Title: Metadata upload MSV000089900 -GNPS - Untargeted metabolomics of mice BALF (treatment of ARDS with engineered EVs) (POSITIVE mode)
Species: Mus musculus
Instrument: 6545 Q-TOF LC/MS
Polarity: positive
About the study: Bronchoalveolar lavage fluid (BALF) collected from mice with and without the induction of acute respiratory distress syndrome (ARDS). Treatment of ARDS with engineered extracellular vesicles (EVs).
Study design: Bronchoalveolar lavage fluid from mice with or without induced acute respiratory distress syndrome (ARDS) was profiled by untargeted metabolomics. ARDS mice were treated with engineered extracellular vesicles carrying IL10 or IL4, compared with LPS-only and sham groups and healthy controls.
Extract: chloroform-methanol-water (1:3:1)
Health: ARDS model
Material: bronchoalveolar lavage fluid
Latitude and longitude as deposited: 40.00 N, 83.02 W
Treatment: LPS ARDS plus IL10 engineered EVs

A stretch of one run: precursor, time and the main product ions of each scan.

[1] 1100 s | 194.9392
MZ,I
84.959,1.000
147.021,0.309
177.030,0.177
119.010,0.157
133.003,0.120
130.964,0.081
130.944,0.081
133.083,0.075
194.937,0.074
135.043,0.068
138.919,0.065
176.950,0.062
118.946,0.056
176.141,0.053

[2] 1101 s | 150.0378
MZ,I
150.039,1.000
117.971,0.815
117.989,0.635
119.986,0.521
132.027,0.370
102.947,0.301
104.963,0.238
116.986,0.206
119.949,0.174
84.957,0.138
85.963,0.118
87.960,0.114
121.008,0.080
140.951,0.078

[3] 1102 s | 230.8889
MZ,I
84.959,1.000
156.889,0.344
180.970,0.237
198.938,0.232
212.945,0.209
182.935,0.156
150.963,0.142
125.960,0.120
191.938,0.106
164.920,0.100
203.906,0.090
126.955,0.082
131.071,0.079
128.894,0.075

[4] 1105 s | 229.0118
MZ,I
196.990,1.000
162.981,0.878
210.996,0.831
88.953,0.796
180.919,0.785
86.951,0.747
128.869,0.662
192.993,0.598
178.973,0.527
98.976,0.517
131.920,0.478
182.990,0.468
212.881,0.414
106.992,0.413

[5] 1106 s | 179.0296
MZ,I
117.028,1.000
131.009,0.888
116.992,0.507
147.002,0.402
161.020,0.332
84.960,0.331
87.017,0.301
148.964,0.183
114.987,0.152
153.945,0.152
146.958,0.148
116.964,0.147
147.036,0.128
102.994,0.119

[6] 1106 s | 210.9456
MZ,I
178.957,1.000
180.990,0.333
192.940,0.318
178.983,0.301
161.033,0.266
190.887,0.255
107.923,0.247
132.983,0.236
134.962,0.226
166.937,0.218
84.959,0.206
118.008,0.172
178.900,0.167
147.041,0.164

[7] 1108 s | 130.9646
MZ,I
84.959,1.000
130.965,0.278

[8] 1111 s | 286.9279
MZ,I
268.918,1.000
250.910,0.970
236.930,0.457
224.908,0.262
222.912,0.261
236.849,0.232
84.961,0.210
254.930,0.206
236.998,0.184
192.938,0.167
190.944,0.158
251.902,0.153
240.924,0.133
190.887,0.125

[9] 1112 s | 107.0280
MZ,I
75.003,1.000
77.018,0.535
59.006,0.331
89.019,0.146

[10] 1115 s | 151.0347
MZ,I
103.014,1.000
133.024,0.359
119.009,0.322
88.998,0.230
73.003,0.151
55.934,0.151
86.960,0.097
118.974,0.082
116.925,0.068
104.991,0.066
132.023,0.059
55.053,0.054
102.967,0.040

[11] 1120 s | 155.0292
MZ,I
123.003,1.000
155.029,0.416
122.929,0.127

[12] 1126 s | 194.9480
MZ,I
177.030,1.000
162.990,0.630
130.966,0.609
84.959,0.544
177.001,0.422
162.947,0.340
130.990,0.263
119.901,0.229
178.961,0.229
176.987,0.208
148.960,0.204
169.923,0.139
163.015,0.127
176.962,0.078

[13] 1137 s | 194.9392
MZ,I
194.936,1.000
162.989,0.346
162.948,0.191
176.971,0.189
163.015,0.164
101.987,0.149
180.890,0.143
149.003,0.136
169.924,0.134
148.958,0.094
84.959,0.069
122.970,0.045
177.025,0.039
162.912,0.032

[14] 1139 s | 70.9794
MZ,I
70.979,1.000
68.965,0.268
53.037,0.070

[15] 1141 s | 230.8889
MZ,I
198.984,1.000
230.891,0.810
198.939,0.364
156.889,0.326
198.912,0.269
213.003,0.235
180.974,0.218
194.936,0.198
186.900,0.164
216.948,0.153
212.956,0.133
84.960,0.109
154.917,0.073
194.906,0.072

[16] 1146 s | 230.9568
MZ,I
230.956,1.000
198.983,0.477
198.938,0.365
212.918,0.308
180.973,0.289
212.945,0.176
202.892,0.139
198.904,0.130
138.960,0.101
199.872,0.074
180.950,0.055
186.922,0.051
216.940,0.040
176.874,0.020

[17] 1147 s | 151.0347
MZ,I
103.013,1.000
88.998,0.564
133.024,0.321
119.006,0.204
118.920,0.144
90.903,0.132
103.947,0.114
88.966,0.108
72.986,0.100
104.990,0.090
122.948,0.089
132.900,0.081
104.977,0.073
73.001,0.070

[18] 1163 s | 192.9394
MZ,I
192.940,1.000
146.935,0.256
174.982,0.255
174.998,0.176
160.985,0.125
174.952,0.086
147.030,0.068
128.963,0.057
124.932,0.054
161.015,0.033
189.228,0.012

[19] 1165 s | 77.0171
MZ,I
77.018,1.000
75.002,0.450
59.006,0.392
67.974,0.312
56.992,0.179
59.027,0.131

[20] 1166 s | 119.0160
MZ,I
101.008,1.000
119.017,0.204
86.956,0.144
62.982,0.079
74.953,0.079
100.931,0.079
68.981,0.067

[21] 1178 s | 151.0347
MZ,I
103.014,1.000
88.998,0.644
133.023,0.634
132.902,0.604
86.956,0.409
88.913,0.288
56.941,0.281
100.930,0.275
75.003,0.259
118.919,0.188
68.980,0.172
56.964,0.171
119.009,0.165
114.960,0.146

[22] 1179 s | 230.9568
MZ,I
156.889,1.000
182.936,0.954
212.946,0.865
84.959,0.719
150.966,0.597
180.972,0.515
198.956,0.460
134.941,0.344
181.922,0.268
221.889,0.264
166.974,0.260
187.894,0.239
85.962,0.205
198.932,0.197

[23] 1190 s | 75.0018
MZ,I
75.001,1.000
56.942,0.119

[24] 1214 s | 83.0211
MZ,I
55.055,1.000

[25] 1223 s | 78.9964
MZ,I
78.996,1.000
60.986,0.413
60.953,0.133
76.999,0.109

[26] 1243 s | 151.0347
MZ,I
103.013,1.000
88.997,0.792
132.904,0.426
88.969,0.411
133.024,0.393
100.929,0.390
56.942,0.389
84.960,0.357
104.992,0.290
73.004,0.229
88.910,0.187
100.955,0.181
118.981,0.166
97.960,0.165

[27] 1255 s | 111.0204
MZ,I
93.012,1.000
111.020,0.667
92.947,0.211
74.929,0.054

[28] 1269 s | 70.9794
MZ,I
70.980,1.000
56.942,0.135

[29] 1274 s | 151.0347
MZ,I
86.960,1.000
103.014,0.919
88.999,0.869
88.968,0.818
56.942,0.729
100.931,0.597
132.902,0.475
104.993,0.456
122.944,0.422
118.919,0.412
104.952,0.338
109.935,0.307
93.013,0.298
60.986,0.269

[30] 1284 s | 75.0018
MZ,I
74.931,1.000
74.950,0.172
74.965,0.047
